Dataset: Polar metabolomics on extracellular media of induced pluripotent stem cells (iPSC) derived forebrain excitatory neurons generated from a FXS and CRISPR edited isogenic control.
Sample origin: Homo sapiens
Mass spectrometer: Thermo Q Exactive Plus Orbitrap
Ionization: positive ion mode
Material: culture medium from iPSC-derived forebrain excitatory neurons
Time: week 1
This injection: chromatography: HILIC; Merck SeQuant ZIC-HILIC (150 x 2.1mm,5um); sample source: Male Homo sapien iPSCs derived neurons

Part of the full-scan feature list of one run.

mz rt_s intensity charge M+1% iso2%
112.087 164 9.9e5 - - -
88.076 165 2.6e6 - - -
98.072 165 1.3e6 - - -
97.076 165 9.4e5 - - -
131.118 165 8.4e5 - - -
86.097 165 5.5e5 - - -
338.146 169 7.8e6 1 16 2
74.097 169 4.8e6 - - -
130.159 169 1.3e6 - - -
112.087 171 9.8e5 - - -
127.087 171 5.8e5 - - -
88.076 172 2.4e6 - - -
73.077 180 1.6e6 1 4 -
98.072 180 1.4e6 - - -
110.072 180 6.6e5 - - -
104.107 181 6.8e5 - - -
224.114 182 3.9e7 1 9 -
154.072 182 5.1e6 1 5 -
225.111 182 7.2e5 1 6 -
74.097 187 4.3e6 - - -
123.055 187 3.0e6 - - -
130.159 187 1.1e6 - - -
110.072 188 5.8e5 - - -
186.112 194 2.3e6 1 11 -
355.063 197 1.5e6 1 24 3
123.056 198 5.2e7 1 0 -
124.059 198 3.3e6 1 3 -
172.097 202 1.2e6 - - -
130.159 202 1.2e6 - - -
104.071 202 6.9e5 - - -
341.128 204 6.5e6 1 15 1
167.093 204 3.2e6 1 8 -
136.062 207 8.8e6 1 7 -
74.097 207 5.2e6 - - -
97.076 207 1.2e6 - - -
112.087 207 1.2e6 - - -
90.092 207 1.1e6 1 6 -
95.061 207 7.7e5 - - -
74.097 210 5.0e6 - - -
130.159 211 1.3e6 - - -
